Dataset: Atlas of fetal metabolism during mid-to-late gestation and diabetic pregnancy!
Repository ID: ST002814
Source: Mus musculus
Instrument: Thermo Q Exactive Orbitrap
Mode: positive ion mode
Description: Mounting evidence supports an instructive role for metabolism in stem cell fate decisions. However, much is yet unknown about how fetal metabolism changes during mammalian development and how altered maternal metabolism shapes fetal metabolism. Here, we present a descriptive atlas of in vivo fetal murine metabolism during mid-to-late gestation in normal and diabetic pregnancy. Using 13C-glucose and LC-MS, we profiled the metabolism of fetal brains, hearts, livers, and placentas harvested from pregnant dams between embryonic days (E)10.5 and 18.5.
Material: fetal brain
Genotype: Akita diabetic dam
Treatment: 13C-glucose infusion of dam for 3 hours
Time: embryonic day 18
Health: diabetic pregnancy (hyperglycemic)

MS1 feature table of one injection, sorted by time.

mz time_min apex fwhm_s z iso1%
211.9961 3.95 4.5e4 35 - -
114.0624 3.95 4.1e4 31 - -
212.0790 3.95 3.6e4 41 - -
148.1331 3.95 3.5e4 22 - -
114.0705 3.95 3.4e4 28 - -
100.1123 3.95 2.3e4 157 - -
225.1228 3.95 1.6e4 67 - -
346.1310 3.95 1.6e4 19 - -
158.1388 3.95 1.5e4 25 - -
286.2006 3.95 1.1e4 38 - -
385.1960 4.00 1.8e5 25 1 20
212.0603 4.00 1.5e5 44 - -
212.1783 4.00 1.2e5 22 - -
212.1269 4.00 1.1e5 57 - -
328.1383 4.00 9.9e4 41 1 29
120.0658 4.00 9.6e4 31 - -
103.0543 4.00 7.8e4 19 - -
181.0525 4.00 7.7e4 35 - -
138.0547 4.00 5.7e4 38 - -
114.0790 4.00 5.7e4 25 - -
114.0349 4.00 5.6e4 22 - -
355.0923 4.00 5.3e4 22 - -
220.0331 4.00 4.6e4 16 - -
333.1105 4.00 4.5e4 22 - -
248.1694 4.00 4.4e4 195 - -
334.1583 4.00 4.0e4 41 - -
120.0769 4.00 2.8e4 19 - -
288.1546 4.00 2.6e4 35 - -
357.1647 4.00 2.5e4 22 - -
394.1880 4.00 2.0e4 70 - -
421.1366 4.00 1.9e4 25 - -
120.0753 4.00 1.9e4 16 - -
215.1024 4.00 1.8e4 103 - -
254.1229 4.00 1.7e4 28 - -
437.1686 4.00 1.7e4 25 - -
320.0957 4.00 1.7e4 38 - -
169.0356 4.00 1.6e4 19 - -
171.0997 4.00 1.6e4 64 - -
170.0280 4.00 1.5e4 22 - -
114.0717 4.00 1.4e4 22 - -
172.1097 4.00 1.4e4 57 - -
325.1430 4.00 1.3e4 54 - -
171.1719 4.00 1.3e4 44 - -
198.1233 4.00 1.1e4 54 - -
404.2171 4.06 1.6e5 25 1 28
200.2370 4.06 1.4e5 35 1 16
114.0553 4.06 1.3e5 41 - -
212.0841 4.06 1.2e5 126 - -
167.0833 4.06 1.2e5 25 - -
149.0596 4.06 9.7e4 25 - -
118.0653 4.06 5.5e4 25 - -
170.0921 4.06 5.3e4 32 - -
190.0861 4.06 5.1e4 22 - -
131.0491 4.06 5.0e4 25 - -
336.1909 4.06 4.7e4 22 - -
114.0994 4.06 4.7e4 31 - -
212.1084 4.06 4.5e4 67 - -
152.0566 4.06 4.4e4 35 - -
246.1443 4.06 4.3e4 44 - -
152.0375 4.06 3.9e4 28 - -
253.0926 4.06 3.6e4 38 - -
244.0629 4.06 3.4e4 25 - -
207.1127 4.06 3.4e4 25 - -
383.1805 4.06 2.9e4 25 - -
423.0832 4.06 2.8e4 35 - -
91.0540 4.06 2.7e4 25 - -
326.1451 4.06 2.6e4 31 - -
548.2952 4.06 2.6e4 22 - -
203.1023 4.06 2.5e4 44 - -
77.0385 4.06 2.5e4 25 - -
269.1489 4.06 2.5e4 25 - -
107.0493 4.06 2.4e4 22 - -
180.0324 4.06 2.1e4 32 - -
327.1544 4.06 2.1e4 12 - -
167.0692 4.06 1.9e4 32 - -
158.0657 4.06 1.9e4 16 - -
150.0760 4.06 1.8e4 31 - -
277.1987 4.06 1.8e4 113 - -
270.1091 4.06 1.7e4 54 - -
350.1201 4.06 1.7e4 41 - -
226.1069 4.06 1.6e4 93 - -
478.2538 4.06 1.5e4 12 - -
216.0662 4.06 1.2e4 28 - -
156.0651 4.06 1.1e4 28 - -
166.0934 4.11 1.8e5 25 - -
166.0918 4.11 1.4e5 25 - -
188.0679 4.11 1.3e5 25 - -
300.1741 4.11 9.8e4 38 - -
166.1146 4.11 8.1e4 22 - -
210.0500 4.11 7.9e4 31 - -
413.1228 4.11 7.2e4 41 - -
166.0543 4.11 4.4e4 16 - -
316.1360 4.11 4.4e4 35 - -
472.1805 4.11 4.2e4 19 - -
166.0974 4.11 4.2e4 38 - -
204.0418 4.11 3.7e4 28 - -
212.1362 4.11 3.6e4 31 - -
208.1178 4.11 3.4e4 38 - -
120.0450 4.11 3.0e4 54 - -
252.0896 4.11 2.3e4 25 - -
301.1386 4.11 2.0e4 25 - -
276.1436 4.11 1.3e4 41 - -
212.1044 4.16 9.1e4 139 - -
166.0570 4.16 6.8e4 28 - -
269.0738 4.16 3.8e4 35 - -
212.0517 4.16 3.6e4 103 - -
302.1591 4.16 3.3e4 16 - -
245.0764 4.16 2.6e4 28 - -
480.1610 4.16 1.6e4 22 - -
166.1103 4.21 1.9e5 19 - -
212.0639 4.21 7.3e4 16 - -
184.1176 4.21 5.3e4 31 - -
227.1385 4.21 4.3e4 41 - -
258.0805 4.21 4.2e4 25 - -
189.0728 4.21 3.4e4 22 - -
252.1245 4.21 3.3e4 19 - -
352.1229 4.21 2.9e4 35 - -
322.1059 4.21 2.2e4 22 - -
329.0835 4.21 2.2e4 35 - -
101.0601 4.21 1.9e4 22 - -
120.0678 4.21 1.2e4 19 - -
119.0704 4.26 6.5e4 25 - -
250.1042 4.26 4.8e4 16 - -
137.0393 4.26 3.6e4 16 - -
254.1399 4.26 3.2e4 19 - -
247.0919 4.26 2.7e4 25 - -
159.0624 4.26 2.6e4 51 - -
200.1279 4.26 2.3e4 38 - -
214.0640 4.26 1.6e4 22 - -
212.1752 4.32 1.1e5 25 - -
132.1160 4.32 1.0e5 25 - -
212.1031 4.32 7.3e4 51 - -
176.0916 4.32 4.3e4 131 - -
129.1025 4.32 3.1e4 19 - -
478.1456 4.32 2.9e4 35 - -
208.0983 4.32 2.5e4 16 - -
271.1394 4.32 2.1e4 32 - -
210.1129 4.32 1.9e4 16 - -
141.1132 4.32 1.9e4 44 - -
362.0848 4.32 1.7e4 38 - -
201.1233 4.32 1.4e4 31 - -
138.0428 4.37 1.3e5 29 - -
137.0887 4.37 8.5e4 32 - -
158.0810 4.37 7.0e4 119 - -
137.0401 4.37 6.0e4 13 - -
154.0722 4.37 4.6e4 22 - -
330.0589 4.37 4.3e4 28 - -
350.1437 4.37 3.2e4 29 - -
297.1803 4.37 2.3e4 22 - -
164.0373 4.37 2.3e4 35 - -
446.0689 4.37 1.6e4 51 - -
167.0369 4.37 1.1e4 25 - -
212.0137 4.42 1.4e5 16 - -
193.0945 4.42 1.2e5 79 - -
212.0602 4.42 1.2e5 16 - -
268.1748 4.42 8.1e4 19 - -
148.0965 4.42 7.2e4 38 - -
307.1508 4.42 6.3e4 32 - -
212.1116 4.42 5.1e4 25 - -
188.0916 4.42 3.4e4 63 - -
144.0837 4.42 3.1e4 32 - -
298.1850 4.42 2.6e4 19 - -
293.1700 4.42 2.5e4 16 - -
438.1956 4.42 2.3e4 19 - -
401.2468 4.42 2.2e4 148 - -
231.1075 4.42 2.1e4 29 - -
171.0536 4.42 1.8e4 122 - -
236.1239 4.42 1.6e4 22 - -
137.0027 4.48 9.9e4 19 - -
217.0680 4.48 6.9e4 29 - -
200.1757 4.48 6.2e4 22 - -
233.1128 4.48 4.6e4 29 - -
210.0789 4.48 4.1e4 41 - -
144.0557 4.48 4.0e4 22 - -
273.0838 4.48 3.7e4 26 - -
269.1368 4.48 3.5e4 29 - -
162.0208 4.48 2.9e4 22 - -
115.1231 4.48 2.4e4 67 - -
227.1135 4.48 2.0e4 25 - -
137.0680 4.48 2.0e4 16 - -
247.0475 4.48 1.8e4 22 - -
232.1287 4.48 1.6e4 25 - -
76.0763 4.53 2.0e5 16 - -
175.0015 4.53 1.6e5 32 - -
231.0736 4.53 1.5e5 29 1 10
192.0653 4.53 1.2e5 26 - -
345.1298 4.53 1.0e5 19 - -
132.1239 4.53 1.0e5 41 - -
295.0657 4.53 9.3e4 25 - -
132.0910 4.53 9.0e4 38 - -
137.0628 4.53 7.9e4 38 - -
137.0272 4.53 7.1e4 32 - -
132.0934 4.53 6.9e4 41 - -
173.1283 4.53 6.3e4 54 - -
137.0870 4.53 5.9e4 35 - -
132.0798 4.53 5.7e4 26 - -
197.0779 4.53 5.0e4 19 - -
176.0656 4.53 4.8e4 31 - -
132.1270 4.53 4.5e4 35 - -
144.1205 4.53 4.1e4 32 - -
